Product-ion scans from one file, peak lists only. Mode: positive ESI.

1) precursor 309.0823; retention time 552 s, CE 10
(309.0821 100), (309.2032 1), (308.0910 1)

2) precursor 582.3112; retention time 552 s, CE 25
(582.3110 100), (172.0965 4), (154.0859 3), (171.1125 2), (215.1389 1)

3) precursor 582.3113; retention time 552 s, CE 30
(582.3109 100), (154.0861 6), (172.0967 5), (171.1122 2), (197.1282 1)

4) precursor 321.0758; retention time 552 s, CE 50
(134.0124 100), (56.9648 96), (116.0018 50), (97.9913 24), (218.0486 22), (152.0229 20), (91.0542 19), (206.0487 15), (191.0379 14), (236.0591 14), (84.9597 12), (167.0000 12), (209.0484 12), (224.0592 11), (158.0123 8), (163.0276 6), (176.0003 6), (146.0598 6), (164.9994 5), (160.0281 5), (157.9897 5), (162.9932 4), (175.0164 4), (232.0645 4), (185.0106 4), (260.0594 4), (102.9701 4), (212.9538 4)

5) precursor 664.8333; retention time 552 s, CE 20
(664.8327 100), (251.1503 53), (322.1873 26), (567.1761 13), (223.1555 11), (110.0716 10), (304.1769 9), (252.1538 5), (309.0822 4), (416.2610 3), (323.1909 3), (287.1002 2), (401.0325 2), (138.0663 2), (656.3251 2), (545.3044 2), (305.1798 1)

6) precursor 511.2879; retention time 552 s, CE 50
(129.1022 100), (70.0651 66), (154.0861 43), (84.0808 39), (199.1076 14), (226.1550 12), (227.1025 12), (201.0870 11), (172.0968 10), (316.1505 8), (171.1125 6), (86.0963 6), (197.1285 6), (200.1393 6), (130.1053 5), (153.1021 4), (207.1492 4), (84.0444 4), (196.1445 3), (155.0893 3), (110.0961 2), (110.0712 2)

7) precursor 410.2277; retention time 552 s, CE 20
(86.0952 100), (226.1541 31), (129.1011 20), (410.2278 15), (359.2034 9), (372.8673 8), (70.0638 6), (87.0985 5), (69.0685 4), (227.1579 4), (272.1711 3), (120.0796 3), (404.2244 3), (321.8665 2), (387.2066 2), (364.1904 2), (362.2050 2)

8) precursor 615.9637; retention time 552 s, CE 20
(615.9634 100), (609.9599 24), (610.2938 23), (610.6278 11), (215.1392 4), (572.9494 3), (610.9603 3), (573.2834 2), (567.2801 2), (243.1344 2), (566.9455 2), (604.2865 1), (573.6186 1), (225.1235 1), (604.6205 1), (101.0711 1), (567.6141 1), (102.0550 1), (197.1285 1)

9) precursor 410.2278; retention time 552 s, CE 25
(86.0952 100), (129.1011 46), (226.1542 31), (70.0639 18), (359.2034 8), (69.0686 7), (120.0797 6), (210.0867 5), (87.0985 5), (272.1707 4), (211.0905 4), (227.1017 3), (382.9549 3), (130.1044 3), (227.1575 3), (80.9465 2), (84.0794 2), (207.1118 2), (372.8672 2), (234.9270 2)

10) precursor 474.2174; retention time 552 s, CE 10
(474.2171 100), (469.7147 2), (229.1171 2), (86.0950 1), (76.0389 1), (102.0543 1)

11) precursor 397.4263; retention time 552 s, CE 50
(110.0713 100), (88.0394 26), (156.0768 23), (86.0966 17), (154.0863 16), (185.0555 9), (72.0808 8), (83.0605 7), (221.1031 7), (84.0444 6), (271.1042 5), (70.0288 5), (249.0985 5), (201.1236 5), (176.0818 5), (111.0747 4), (93.0447 4), (252.1093 4), (143.0452 4), (172.0967 4), (253.0929 4), (98.0236 3), (335.1462 3), (167.0924 3), (195.0876 3), (197.1284 3), (192.0785 2), (97.0396 2)

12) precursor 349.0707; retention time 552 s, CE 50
(134.0122 100), (116.0016 62), (56.9645 60), (218.0486 34), (97.9910 29), (206.0487 24), (191.0377 18), (152.0227 16), (236.0593 15), (224.0592 15), (209.0483 10), (260.0592 7), (158.0122 6), (232.0643 5), (188.0381 5), (91.0539 4), (192.0328 4), (114.9938 4), (259.0751 3), (96.9831 3), (278.0698 3), (242.0486 3), (160.0278 2), (248.0592 2), (140.0015 2)

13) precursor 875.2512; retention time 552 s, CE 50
(343.0577 100), (325.0472 45), (299.0680 38), (309.0822 19), (365.0399 15), (258.0417 14), (272.0206 13), (344.0616 7), (281.0579 5), (173.0301 5), (307.0367 5), (250.9952 4), (191.0407 3), (197.0212 3), (248.0660 3), (70.0654 3), (453.1062 3), (397.0691 3), (223.0005 3), (207.0057 3), (300.0713 3), (361.0687 2), (461.0997 2), (282.0414 2), (243.1101 2), (310.0860 2), (270.0415 2), (291.0718 2)

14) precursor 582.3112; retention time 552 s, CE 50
(582.3107 100), (154.0861 59), (508.2739 40), (380.2269 34), (197.1285 10), (172.0967 10), (320.1578 9), (564.2998 7), (363.1995 7), (196.1440 7), (362.2160 7), (153.1017 7), (155.0892 6), (509.2751 5), (171.1125 5), (338.1687 5), (337.1841 4), (110.0961 4), (210.1208 4), (395.1771 4), (193.0944 4), (70.0649 4), (276.1680 3), (82.0649 3)

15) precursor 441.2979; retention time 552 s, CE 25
(441.2975 100), (400.7971 13), (418.7691 13), (346.7849 13), (91.0543 10), (338.8041 9), (315.1566 6), (336.8026 5), (60.0443 5), (280.8678 5), (338.8414 5), (328.7742 4), (84.9595 4), (328.8120 4), (90.9765 4), (133.0856 4), (398.8004 4), (320.8302 4), (325.8119 4), (353.8082 3), (318.7924 3), (394.7941 3), (417.8107 3), (418.8090 3), (400.7585 3), (61.0397 3), (71.0854 3), (57.0700 2)

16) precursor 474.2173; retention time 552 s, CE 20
(474.2172 100), (86.0945 97), (229.1171 23), (201.1221 14), (469.9648 13), (110.0692 9), (183.1110 7), (156.0747 6), (72.0785 6), (469.7142 6), (470.2149 5), (339.1708 5), (80.9456 4), (87.0975 4), (464.7225 3), (213.0964 3), (423.8589 3), (346.0869 3), (398.8577 3), (202.1254 3), (350.1580 2)

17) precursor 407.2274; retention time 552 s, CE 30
(86.0949 100), (177.1010 33), (84.0428 26), (87.0538 18), (120.0794 17), (379.7190 17), (101.0695 15), (314.6630 12), (129.1007 11), (371.2054 10), (80.9463 9), (69.0682 8), (90.9750 8), (365.8252 8), (357.2084 8), (110.0697 8), (279.1445 7), (220.9334 7), (132.1003 7), (84.0791 7), (205.0960 6), (242.1488 5), (389.2654 5), (70.0269 5), (380.2201 4), (197.1274 4), (265.1468 4), (87.0980 4)

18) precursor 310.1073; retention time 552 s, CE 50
(84.9597 100), (102.9702 26), (56.9648 24), (263.9053 19), (120.9809 13), (259.0965 9), (72.0444 7), (277.1070 5), (258.9371 4), (55.9342 4), (70.0649 3), (55.0541 3), (80.9476 3), (192.9103 2), (190.9153 2)

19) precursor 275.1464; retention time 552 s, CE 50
(91.0544 100), (164.9998 85), (90.9479 20), (84.9599 20), (56.9651 20), (180.0808 20), (55.9347 17), (105.0701 15), (179.0029 14), (108.9583 13), (146.0602 12), (209.0134 11), (118.0652 11), (58.9607 10), (72.9373 10), (191.0028 9), (145.9900 8), (84.0446 8), (275.1467 8), (181.0897 8), (55.0545 8), (181.0185 6), (106.0653 6), (151.9767 6), (144.0807 6), (92.0576 6), (79.0543 6), (208.0057 6)

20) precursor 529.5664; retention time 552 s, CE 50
(110.0712 100), (154.0861 40), (156.0766 32), (185.0557 24), (88.0393 24), (86.0964 18), (172.0969 12), (203.0661 9), (231.0614 8), (271.1033 8), (253.0928 7), (249.0981 7), (171.1125 7), (252.1091 7), (201.1234 7), (197.1282 6), (83.0602 6), (72.0806 6), (335.1463 6), (221.1030 5), (111.0746 5), (93.0446 4), (196.1445 4), (84.0443 4), (143.0449 4), (155.0919 4), (363.1417 4), (70.0286 4)

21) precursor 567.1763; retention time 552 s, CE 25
(259.0751 100), (344.1279 91), (277.0857 64), (567.1760 28), (479.1964 25), (395.1276 13), (523.1864 13), (377.1170 10), (462.1685 8), (345.1316 7), (321.0755 6), (303.0648 6), (345.1115 6), (260.0785 6), (461.1860 6), (278.0891 4), (327.1012 4), (431.1235 4), (480.2016 3), (505.1760 2), (524.1894 2)

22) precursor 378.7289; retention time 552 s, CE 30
(154.0861 100), (221.1388 96), (306.1916 81), (245.1494 66), (171.1125 61), (172.0967 59), (184.1205 45), (367.2336 40), (306.6943 21), (214.1550 21), (228.1228 17), (196.1445 16), (297.1867 16), (197.1287 13), (271.1649 13), (118.0859 10), (287.2370 10), (227.1393 10), (189.1232 9), (153.1019 8), (155.0894 6), (243.1616 6), (337.2049 5), (269.2259 4), (111.0439 4), (212.1333 2)

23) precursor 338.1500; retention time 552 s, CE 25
(338.1497 100), (315.8858 4), (293.0925 2), (146.0267 2), (81.0699 2), (259.0753 1), (95.0853 1), (135.0025 1), (274.0398 1), (166.0858 1), (69.0697 1), (109.1008 1), (277.0859 1), (80.9477 1), (83.0854 1), (297.8747 1), (57.0698 1), (207.9649 1), (265.0973 1), (97.1009 1), (67.0541 1), (275.0428 1), (136.0615 1), (91.0540 1), (249.0964 1), (130.0493 1), (315.0656 1), (72.0806 1)

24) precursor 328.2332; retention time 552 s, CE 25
(264.8731 100), (282.8835 70), (263.8905 37), (89.0598 30), (254.8885 21), (133.0860 21), (84.9598 18), (301.0302 14), (85.0285 14), (287.0913 14), (305.0259 14), (236.8778 14), (235.9128 13), (235.8953 13), (235.8706 13), (263.9065 11), (263.8652 10), (103.0391 9), (226.8934 9), (285.0169 9), (162.0074 9), (286.9203 9), (281.9029 8), (305.1026 8), (167.1069 8), (263.8187 8), (283.1754 8), (102.9703 8)

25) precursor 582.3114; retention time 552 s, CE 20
(582.3109 100), (172.0966 2), (154.0862 1)

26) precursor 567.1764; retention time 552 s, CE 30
(259.0751 100), (277.0857 63), (344.1279 28), (260.0784 6), (395.1277 5), (278.0888 4), (303.0648 4), (345.1115 3), (479.1967 3), (377.1170 3), (321.0754 3), (260.0592 2), (345.1318 2)

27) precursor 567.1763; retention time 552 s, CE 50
(259.0751 100), (277.0857 55), (160.0278 50), (192.0329 36), (134.0121 32), (206.0485 31), (142.0172 25), (116.0015 25), (218.0486 20), (260.0592 18), (210.0435 14), (56.9644 14), (97.9910 12), (224.0591 11), (178.0383 10), (236.0591 9), (188.0380 8), (278.0697 7), (260.0782 6), (203.0336 6), (159.0437 5), (152.0227 4), (227.0699 4), (191.0377 4), (278.0889 4), (232.0642 4), (248.0591 3), (185.0230 3)

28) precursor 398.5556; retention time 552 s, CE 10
(116.0707 100), (376.1431 25), (358.1325 24), (353.1272 20), (311.1713 17), (335.1165 12), (70.0653 10), (297.1736 7), (203.1025 6), (311.6723 5), (117.0740 4), (84.0445 4), (86.0964 3), (233.1440 3), (392.8861 2), (329.2181 2), (101.0709 2)

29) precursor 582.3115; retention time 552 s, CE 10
(582.3113 100), (178.2466 4)

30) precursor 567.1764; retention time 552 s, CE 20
(567.1761 100), (344.1279 50), (479.1964 32), (523.1862 25), (259.0751 22), (277.0857 14), (462.1690 8), (395.1276 7), (377.1171 6), (435.1204 5), (345.1314 4), (524.1890 4), (480.2019 4), (461.1857 3), (431.1237 3), (321.0756 3), (303.0647 2), (345.1111 2), (505.1754 2), (549.1658 2), (550.1489 2), (327.1014 1), (260.0784 1), (449.1343 1)

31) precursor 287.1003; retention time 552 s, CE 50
(56.9649 100), (84.9598 27), (177.0070 11), (91.0543 10), (123.0529 9), (151.0478 8), (102.9703 8), (197.0121 6), (149.0120 6), (146.9965 6), (81.0699 5), (70.0652 5), (158.9963 5), (105.0699 5), (134.9964 4), (120.9808 4), (67.0543 4), (116.9859 4), (55.0543 4), (215.0227 4), (95.0855 4), (124.0368 4), (93.0698 4), (79.0543 4), (84.0444 4), (69.0699 4), (131.0015 3), (161.0120 3)

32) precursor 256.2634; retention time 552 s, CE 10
(256.2635 100), (239.1489 3), (232.9279 2), (214.9175 2), (250.9386 1)

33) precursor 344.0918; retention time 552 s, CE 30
(259.0753 100), (277.0859 44), (206.0487 31), (134.0123 23), (260.0593 23), (218.0487 13), (116.0017 13), (224.0593 10), (260.0783 7), (236.0592 6), (188.0381 6), (97.9911 6), (248.0593 5), (278.0699 4), (152.0228 4), (159.0439 4), (278.0891 3), (275.0702 3), (89.0595 3)

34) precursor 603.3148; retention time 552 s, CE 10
(603.3148 100), (597.3107 1), (597.6451 1)

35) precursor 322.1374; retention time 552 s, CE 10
(322.1373 100), (321.2403 4), (321.1300 1)

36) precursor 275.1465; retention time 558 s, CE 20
(275.1465 100), (234.0209 1), (210.9505 1), (196.1120 1), (252.8726 1)

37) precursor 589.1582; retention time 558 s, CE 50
(343.0571 100), (299.0673 61), (325.0466 42), (258.0407 32), (272.0200 27), (281.0567 11), (250.9944 9), (197.0202 7), (222.9995 7), (344.0606 7), (307.0360 5), (207.0046 5), (397.0678 5), (270.0408 4), (309.0816 4), (269.0051 4), (225.0152 4), (300.0706 3), (179.9935 3), (225.9991 3), (326.0500 3), (282.0408 3), (207.9885 3), (240.0300 2), (243.1096 2)

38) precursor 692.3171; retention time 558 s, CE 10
(692.3167 100), (623.7828 4), (632.7874 4), (683.3117 3), (320.1810 3), (633.2889 3), (614.7775 2), (624.2834 2), (683.8118 1), (219.1336 1), (615.2767 1), (684.3127 1), (633.7898 1)

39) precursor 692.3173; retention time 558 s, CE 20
(72.0800 100), (219.1333 59), (574.2484 55), (201.1227 38), (623.7825 33), (574.7495 31), (583.2537 26), (565.2431 26), (120.0648 24), (120.0800 21), (320.1810 21), (624.2833 18), (692.3167 17), (615.2743 16), (614.7776 15), (259.0918 15), (565.7433 14), (74.0592 12), (683.3113 12), (173.1276 10), (632.7885 9), (583.7534 8), (683.8120 8), (575.2495 7), (674.3073 6), (241.0812 6), (609.7845 6), (633.2899 5)

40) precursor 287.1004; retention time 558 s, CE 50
(84.9590 100), (56.9640 72), (177.0066 46), (102.9696 28), (158.9960 26), (91.0534 23), (123.0522 21), (151.0472 21), (121.0753 20), (146.9960 19), (149.0115 18), (131.0009 15), (116.9853 15), (134.9958 15), (98.9747 14), (120.9801 14), (161.0115 13), (81.0691 12), (128.9852 11), (124.0362 10), (263.9049 9), (84.0436 9), (222.1023 8), (55.9335 8), (105.0691 8), (143.0008 7), (79.0533 7), (69.0689 7)

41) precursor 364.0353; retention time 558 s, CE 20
(274.0397 100), (275.0429 8), (259.0752 7), (277.0857 5), (260.0788 3)

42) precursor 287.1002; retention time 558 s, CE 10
(287.1001 100), (270.0736 2), (247.0124 1)

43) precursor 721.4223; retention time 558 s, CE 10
(721.4218 100)

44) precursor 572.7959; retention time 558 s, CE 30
(86.0967 100), (129.1025 32), (204.1344 19), (101.0712 16), (229.1185 14), (201.1236 13), (317.2184 8), (183.1130 6), (244.0930 5), (84.0811 5), (242.1865 5), (69.0702 5), (446.2610 5), (84.0447 5), (87.1001 4), (259.0925 4), (358.1358 3), (357.1770 3), (472.2021 3), (72.0811 3), (457.2041 3), (243.1090 3), (325.1508 3), (454.1928 3), (557.2931 3), (428.2503 2), (214.1188 2), (187.1079 2)

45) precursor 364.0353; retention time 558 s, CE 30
(274.0397 100), (171.9924 10), (246.0446 9), (275.0428 8), (277.0857 7), (259.0751 7), (209.0129 5), (219.0337 4), (231.0338 4), (173.9843 3), (278.0889 3), (260.0784 3), (191.0024 3), (156.9815 2), (173.0007 2)

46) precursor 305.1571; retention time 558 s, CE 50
(160.0280 100), (56.9648 86), (305.1568 40), (142.0175 36), (178.0386 35), (192.0331 31), (84.9597 30), (210.0436 26), (91.0542 21), (98.9753 9), (116.9859 9), (134.0123 8), (102.9703 7), (203.0336 7), (134.9964 7), (93.0698 6), (81.0699 6), (67.0543 6), (259.0750 6), (185.0232 5), (79.0542 5), (232.0643 5), (55.0542 4), (116.0018 4), (95.0855 4), (69.0700 4), (159.0440 4), (221.0444 4)

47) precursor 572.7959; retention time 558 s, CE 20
(86.0967 100), (572.7956 91), (229.1184 46), (204.1344 46), (129.1024 39), (458.7402 22), (317.2184 16), (201.1235 15), (357.1769 15), (101.0712 14), (446.2608 12), (570.2881 11), (564.2845 10), (459.2413 10), (449.7352 7), (471.2186 7), (563.7904 6), (564.7848 5), (457.2040 4), (553.2609 4), (87.1001 4), (230.1220 4), (450.2347 4), (242.1864 3), (516.2536 3), (500.2712 3), (244.0927 3), (183.1129 3)

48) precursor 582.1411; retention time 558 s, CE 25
(274.0399 100), (275.0458 11), (293.0584 10), (480.1220 7), (436.1318 6), (319.0378 3), (377.0673 2)

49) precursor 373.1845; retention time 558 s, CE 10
(373.1845 100), (349.8553 1), (331.8452 1)

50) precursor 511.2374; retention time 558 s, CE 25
(511.2371 100), (398.1533 37), (269.1108 9), (399.1567 4), (380.1430 4), (265.1158 2), (294.1812 2), (407.2649 1), (248.0892 1)

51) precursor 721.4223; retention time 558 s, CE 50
(721.4219 100), (154.0862 20), (363.2000 15), (703.4117 14), (193.0947 11), (264.1314 9), (380.2268 9), (362.2158 9), (406.2424 8), (407.2259 8), (424.2528 7), (308.1576 7), (490.2636 6), (364.1838 6), (381.2105 6), (320.1581 5), (533.3055 5), (406.2066 5), (292.1624 4), (278.1472 4), (382.1947 4), (434.2372 4), (338.1678 4), (446.2739 4), (337.1841 4), (450.2323 4), (507.2896 4), (180.0868 3)

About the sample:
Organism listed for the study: Homo sapiens
Study: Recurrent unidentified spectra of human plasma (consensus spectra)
